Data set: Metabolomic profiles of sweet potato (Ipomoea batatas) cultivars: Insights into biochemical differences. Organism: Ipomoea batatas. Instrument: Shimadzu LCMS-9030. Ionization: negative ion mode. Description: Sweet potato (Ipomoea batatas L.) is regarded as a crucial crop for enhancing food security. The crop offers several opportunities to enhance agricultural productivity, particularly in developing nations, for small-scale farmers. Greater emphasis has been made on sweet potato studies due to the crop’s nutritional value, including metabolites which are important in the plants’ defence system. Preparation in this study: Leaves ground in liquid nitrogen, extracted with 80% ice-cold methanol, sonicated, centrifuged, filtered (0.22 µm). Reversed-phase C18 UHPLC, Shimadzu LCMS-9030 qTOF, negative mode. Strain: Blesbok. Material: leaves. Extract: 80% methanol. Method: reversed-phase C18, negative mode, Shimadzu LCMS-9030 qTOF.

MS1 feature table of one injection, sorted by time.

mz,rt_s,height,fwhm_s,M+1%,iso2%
580.952,438,1.0e3,4,48,-
579.068,438,9.1e2,1,-,-
464.152,438,2.3e3,4,38,-
810.504,438,1.4e3,3,-,-
580.175,438,1.3e3,3,-,-
596.122,438,1.3e3,3,-,-
339.200,438,1.1e3,3,-,-
313.168,438,1.0e3,4,-,-
579.786,438,9.2e2,2,-,-
595.941,438,1.4e3,2,-,-
595.199,439,2.4e3,2,-,-
475.263,439,1.4e3,5,-,-
595.090,439,1.2e3,2,-,-
575.261,439,1.2e3,4,-,-
265.148,439,1.0e3,7,-,-
445.361,439,2.0e3,1,-,-
596.544,439,1.3e3,1,-,-
436.245,439,1.1e3,4,-,-
446.041,439,1.1e3,1,-,-
323.189,439,1.0e3,4,-,-
134.894,439,2.8e3,6,-,-
596.561,439,1.6e3,3,-,-
481.362,439,1.2e3,3,-,-
595.521,439,1.2e3,5,-,-
476.751,439,1.1e3,2,-,-
501.225,439,3.5e3,4,26,-
477.390,439,1.5e3,2,-,-
596.584,439,1.3e3,2,-,-
477.423,439,1.2e3,2,-,-
595.673,439,1.1e3,2,-,-
395.221,439,9.3e2,6,-,-
477.002,439,9.2e2,1,-,-
445.967,440,2.7e3,1,-,-
446.128,440,1.6e3,7,-,-
136.892,440,1.4e3,5,-,-
559.202,440,1.2e3,5,-,-
453.198,440,1.2e3,5,-,-
595.236,440,1.1e3,2,-,-
481.734,440,1.1e3,3,-,-
476.926,440,1.1e3,1,-,-
434.351,440,1.2e3,2,-,-
481.698,440,9.4e2,2,-,-
446.001,440,2.5e3,6,-,-
579.133,440,2.4e3,1,53,-
596.183,440,2.1e3,1,-,-
279.165,440,1.4e3,6,-,-
447.372,440,1.1e3,4,-,-
944.507,440,1.4e3,5,-,-
482.135,440,1.3e3,2,-,-
503.196,440,1.0e3,6,-,-
446.746,441,2.1e3,9,-,-
326.188,441,1.8e3,6,-,-
445.142,441,1.6e3,2,-,-
482.489,441,1.1e3,2,-,-
595.964,441,1.0e3,3,-,-
607.199,441,2.8e3,8,-,-
477.400,441,2.5e3,1,30,-
446.944,441,1.5e3,4,-,-
595.855,441,1.2e3,2,-,-
529.163,441,1.1e3,6,-,-
596.571,441,1.0e3,2,-,-
445.605,441,1.8e3,9,-,-
445.744,441,1.6e3,1,-,-
481.163,441,1.4e3,1,-,-
910.524,441,1.4e3,6,-,-
482.219,441,1.4e3,2,-,-
574.210,441,1.0e3,6,-,-
533.162,441,3.3e3,8,41,21
445.759,441,3.1e3,2,-,-
482.703,441,2.5e3,3,-,-
446.547,441,1.7e3,10,-,-
446.920,441,1.7e3,3,-,-
447.610,441,1.2e3,14,-,-
445.923,441,2.8e3,6,-,-
566.135,441,1.9e3,19,-,-
482.856,441,1.8e3,6,-,-
445.621,441,1.8e3,9,-,-
481.802,441,1.7e3,4,-,-
446.868,441,1.6e3,14,77,-
544.166,441,1.5e3,6,-,-
580.414,441,1.4e3,2,-,-
608.202,441,1.4e3,5,-,-
586.164,441,1.3e3,15,46,-
482.983,441,1.3e3,2,-,-
980.529,441,1.2e3,6,59,-
585.156,441,9.4e2,5,-,-
549.162,441,9.1e2,12,-,-
445.834,442,3.6e3,5,63,-
528.159,442,2.7e3,6,-,-
445.653,442,2.4e3,9,-,-
481.899,442,2.3e3,4,-,-
548.168,442,1.9e3,9,-,-
597.177,442,1.6e3,5,-,-
479.288,442,1.5e3,8,-,-
485.277,442,1.4e3,6,-,-
901.464,442,1.4e3,5,53,-
447.639,442,1.2e3,5,-,-
482.170,442,1.0e3,4,-,-
294.182,442,9.5e2,9,-,-
445.900,442,2.6e3,9,-,-
481.186,442,2.5e3,3,-,-
446.699,442,2.3e3,14,-,-
482.724,442,2.2e3,9,-,-
914.468,442,2.0e3,6,-,-
596.216,442,1.8e3,2,-,-
596.078,442,1.7e3,2,-,-
546.278,442,1.2e3,6,-,-
447.726,442,1.2e3,2,-,-
481.967,442,1.1e3,2,-,-
595.232,442,1.1e3,2,-,-
580.146,442,1.0e3,3,-,-
446.673,442,2.3e3,14,-,-
482.075,442,2.0e3,2,-,-
565.139,442,1.7e3,9,-,-
447.691,442,1.3e3,10,-,-
601.159,442,1.1e3,7,-,-
446.495,442,2.1e3,15,-,-
596.111,442,1.5e3,4,118,-
482.921,442,1.5e3,3,-,-
482.953,442,1.4e3,7,-,-
448.115,442,1.1e3,8,51,-
596.416,443,2.8e3,8,-,-
445.882,443,2.5e3,6,-,-
446.626,443,2.5e3,5,-,-
481.770,443,1.6e3,1,130,-
481.817,443,1.2e3,6,-,-
602.155,443,1.0e3,8,-,-
581.340,443,1.0e3,2,-,-
445.576,443,3.7e3,8,-,-
481.400,443,3.3e3,5,-,-
445.682,443,3.0e3,9,-,-
564.181,443,2.8e3,7,-,-
481.428,443,2.8e3,3,38,-
446.721,443,2.6e3,10,-,-
446.837,443,1.9e3,7,45,-
481.721,443,1.9e3,6,63,-
482.124,443,1.8e3,2,53,-
481.610,443,1.8e3,4,-,-
481.541,443,1.8e3,5,-,-
447.668,443,1.5e3,4,-,-
922.525,443,1.4e3,6,-,-
937.487,443,1.3e3,5,53,-
482.515,443,1.1e3,6,-,-
507.403,443,1.1e3,2,-,-
447.498,443,1.0e3,7,-,-
200.858,443,9.8e2,6,-,-
543.168,443,3.5e3,10,-,-
476.406,443,3.0e3,4,-,-
445.710,443,3.0e3,9,-,-
433.348,443,2.1e3,4,-,-
481.380,443,2.0e3,6,-,-
482.750,443,1.9e3,7,-,-
555.398,443,1.8e3,2,-,-
481.691,443,1.8e3,5,-,-
481.215,443,1.0e3,2,-,-
279.169,443,9.8e2,2,-,-
599.171,443,9.2e2,14,-,-
446.200,443,3.6e3,7,-,-
555.429,443,2.9e3,1,-,-
446.774,443,2.4e3,12,-,-
595.412,443,2.2e3,6,-,-
481.162,443,2.2e3,2,-,-
596.404,443,2.0e3,3,-,-
446.522,443,2.0e3,15,-,-
482.778,443,1.9e3,7,46,-
481.510,443,1.6e3,8,-,-
476.385,443,1.6e3,5,-,-
245.043,443,1.4e3,7,-,-
447.545,443,1.4e3,5,-,-
446.448,443,1.3e3,5,-,-
596.020,443,1.2e3,3,-,-
483.093,443,1.1e3,6,-,-
481.657,443,1.1e3,4,-,-
483.062,443,9.6e2,7,-,-
555.526,444,1.6e3,1,-,-
596.431,444,1.5e3,2,-,-
990.541,444,1.1e3,7,-,-
567.137,444,9.0e2,5,-,-
446.600,444,2.4e3,9,-,-
555.450,444,2.3e3,1,-,-
481.971,444,1.6e3,4,-,-
476.430,444,1.1e3,3,-,-
482.010,444,2.8e3,4,-,-
555.834,444,2.4e3,1,-,-
482.361,444,2.3e3,5,-,-
482.131,444,2.2e3,1,-,-
555.715,444,1.9e3,3,120,-
481.882,444,1.3e3,3,-,-
481.867,444,1.2e3,4,-,-
546.288,444,1.1e3,3,-,-
928.507,444,3.0e3,7,30,-
555.540,444,2.9e3,1,-,-
446.572,444,2.2e3,14,-,-
446.804,444,2.2e3,11,-,-
482.046,444,1.7e3,1,-,-
477.391,444,1.6e3,2,-,-
447.581,444,1.4e3,9,-,-
447.036,444,1.3e3,14,-,-
477.764,444,1.1e3,7,-,-
556.370,444,9.6e2,5,-,-
446.628,445,2.1e3,6,-,-
989.536,445,2.0e3,7,-,-
446.147,445,2.0e3,7,-,-
476.172,445,1.4e3,1,-,-
445.462,445,1.4e3,3,-,-
446.469,445,1.3e3,9,-,-
447.002,445,1.2e3,13,-,-
446.022,445,2.2e3,9,-,-
557.888,445,1.5e3,2,-,-
557.779,445,1.3e3,4,-,-
446.972,445,1.3e3,9,-,-
485.279,445,1.1e3,2,-,-
446.072,445,2.4e3,2,-,-
557.998,445,1.4e3,6,63,-
447.524,445,1.2e3,9,-,-
645.089,445,9.1e2,7,-,-
446.323,445,2.1e3,13,-,-
445.744,445,2.0e3,5,-,-
557.001,445,1.9e3,8,-,-
595.153,445,1.5e3,2,-,-
555.896,446,2.5e3,3,-,-
595.182,446,2.3e3,4,-,-
482.207,446,1.6e3,2,-,-
445.142,446,1.5e3,4,-,-
446.647,446,2.9e3,9,-,-
445.156,446,1.9e3,2,-,-
446.206,446,1.6e3,2,-,-
557.812,446,1.6e3,3,-,-
555.683,446,1.2e3,3,-,-
558.872,446,9.8e2,6,-,-
595.549,446,9.3e2,2,-,-
555.635,446,2.1e3,1,52,-
556.582,446,2.0e3,3,103,-
556.973,446,1.9e3,8,-,-
445.531,446,1.9e3,4,-,-
555.731,446,1.2e3,5,-,-
556.194,446,3.6e3,3,54,-
556.416,446,3.6e3,4,57,-
556.888,446,2.5e3,7,62,-
557.035,446,2.3e3,6,-,-
555.565,446,2.2e3,6,-,-
447.639,446,1.2e3,2,-,-
581.326,446,9.3e2,3,-,-
556.861,447,3.0e3,2,51,-
556.214,447,2.1e3,8,91,-
655.212,447,2.1e3,6,45,-
481.750,447,2.0e3,7,-,-
445.510,447,1.9e3,2,-,-
481.482,447,1.7e3,2,-,-
446.895,447,1.3e3,9,-,-
557.515,447,1.2e3,7,-,-
556.136,447,3.3e3,4,-,-
556.808,447,3.0e3,6,-,-
557.168,447,2.8e3,5,-,-
278.156,447,2.4e3,3,-,-
481.638,447,1.6e3,1,91,-
482.040,447,9.3e2,2,-,-
445.760,447,3.3e3,5,-,-
556.027,447,2.4e3,6,-,-
556.721,447,2.0e3,7,-,-
446.051,447,1.8e3,9,-,-
555.590,447,1.6e3,6,-,-
555.625,447,1.5e3,3,-,-
557.907,447,1.4e3,4,-,-
556.662,447,1.3e3,3,-,-
556.053,447,2.7e3,7,70,-
555.496,447,2.6e3,7,-,-
446.076,447,2.2e3,2,-,-
555.752,447,1.9e3,5,92,-
557.073,447,1.7e3,6,-,-
481.169,447,1.5e3,1,-,-
545.291,447,2.5e3,3,38,-
556.943,447,2.5e3,5,75,-
555.663,447,2.1e3,4,-,-
557.137,447,1.7e3,5,-,-
557.939,447,1.5e3,6,44,-
557.372,447,1.5e3,7,-,-
557.393,448,2.7e3,2,55,-
556.777,448,2.2e3,7,80,-
557.417,448,2.6e3,14,-,-
481.967,448,2.5e3,1,-,-
557.971,448,2.0e3,4,-,-
481.659,448,9.5e2,2,-,-
447.371,448,9.4e2,3,-,-
555.812,448,2.5e3,7,-,-
445.814,448,2.2e3,3,-,-
555.783,448,2.1e3,6,-,-
481.793,448,2.0e3,2,-,-
556.496,448,1.7e3,6,-,-
481.471,448,1.5e3,2,-,-
481.644,448,1.5e3,1,-,-
445.134,448,9.1e2,2,-,-
555.696,448,2.1e3,4,-,-
557.861,448,2.0e3,5,-,-
657.212,448,9.3e2,3,-,-
481.815,449,1.6e3,2,91,-
556.007,449,1.5e3,6,-,-
481.769,449,9.9e2,2,-,-
557.482,449,1.2e3,11,-,-
555.993,450,2.0e3,4,-,-
482.037,450,1.2e3,3,-,-
624.277,450,2.4e3,16,-,-
433.378,450,1.1e3,2,-,-
879.412,450,9.5e2,6,-,-
558.425,450,1.2e3,6,-,-
481.361,450,9.3e2,5,-,-
481.487,450,2.2e3,3,-,-
445.992,450,1.6e3,3,-,-
557.186,450,1.5e3,1,-,-
595.171,450,1.2e3,2,-,-
878.408,450,2.4e3,6,-,-
327.181,450,1.2e3,2,-,-
556.391,451,2.2e3,5,-,-
555.888,451,1.8e3,1,-,-
966.587,451,1.5e3,7,-,-
557.858,451,1.2e3,3,-,-
561.160,451,9.0e2,5,-,-
555.940,451,1.7e3,5,-,-
481.784,451,1.4e3,2,-,-
447.525,451,9.4e2,1,-,-
482.394,451,3.4e3,2,-,-
555.839,451,2.0e3,1,-,-
555.682,451,1.3e3,3,-,-
555.655,451,1.8e3,3,-,-
278.161,451,1.3e3,2,-,-
446.347,452,3.3e3,13,26,-
556.232,452,2.6e3,2,-,-
445.591,452,2.6e3,3,-,-
545.289,452,2.6e3,3,-,-
482.015,452,2.6e3,1,-,-
543.214,452,2.0e3,15,-,-
445.711,452,1.9e3,4,-,-
353.250,452,1.2e3,5,-,-
446.100,452,1.0e3,3,-,-
555.699,452,1.7e3,1,-,-
555.746,452,1.9e3,1,-,-
556.494,452,1.7e3,5,-,-
481.932,453,2.4e3,2,-,-
635.253,453,1.8e3,7,53,-
446.069,453,1.8e3,2,-,-
556.058,453,2.1e3,1,-,-
446.023,453,1.5e3,3,-,-
558.033,453,1.0e3,4,-,-
581.307,453,2.7e3,1,-,-
555.853,453,2.3e3,1,-,-
555.622,453,1.4e3,2,-,-
483.009,453,1.1e3,3,-,-
482.981,453,1.0e3,12,-,-
445.958,453,2.1e3,2,-,-
445.174,453,1.6e3,2,-,-
446.323,453,1.2e3,1,-,-
482.387,453,3.8e3,10,-,-
482.828,453,2.2e3,8,-,-
445.803,453,2.1e3,5,-,-
556.097,453,1.9e3,3,-,-
482.566,453,1.9e3,11,-,-
559.178,453,1.9e3,11,-,-
557.905,453,1.3e3,3,-,-
445.652,453,1.1e3,2,-,-
482.539,453,1.0e3,5,-,-
482.620,454,1.7e3,10,-,-
482.441,454,1.7e3,8,-,-
445.773,454,1.6e3,3,-,-
445.865,454,3.0e3,2,-,-
557.187,454,1.9e3,2,-,-
555.915,454,1.9e3,2,-,-
555.700,454,1.7e3,1,-,-
482.464,454,1.3e3,8,-,-
483.406,454,9.1e2,4,-,-
555.871,454,2.4e3,5,-,-
555.727,454,1.6e3,2,-,-
555.835,454,1.5e3,2,-,-
446.133,454,9.3e2,1,-,-
482.802,454,2.2e3,10,-,-
482.921,454,1.9e3,8,-,-
445.676,454,1.5e3,4,-,-
483.363,454,1.4e3,6,-,-
557.393,454,1.4e3,2,76,-
445.934,454,1.0e3,3,-,-
481.610,455,2.8e3,8,-,-
556.177,455,2.7e3,2,-,-
482.514,455,1.3e3,4,-,-
445.821,455,1.2e3,1,-,-
482.000,455,2.8e3,7,-,-
555.960,455,2.6e3,3,71,-
556.204,455,2.5e3,1,-,-
482.075,455,2.4e3,8,-,-
556.525,455,2.2e3,6,-,-
481.770,455,2.1e3,8,-,-
555.056,455,1.4e3,2,-,-
485.269,455,1.3e3,4,-,-
445.514,455,1.0e3,2,-,-
484.182,455,9.6e2,3,-,-
481.829,455,2.8e3,6,-,-
556.111,455,2.8e3,1,-,-
481.691,455,2.5e3,8,-,-
481.750,455,2.4e3,7,-,-
482.777,455,2.3e3,10,-,-
557.163,455,2.1e3,3,-,-
481.511,455,2.1e3,10,-,-
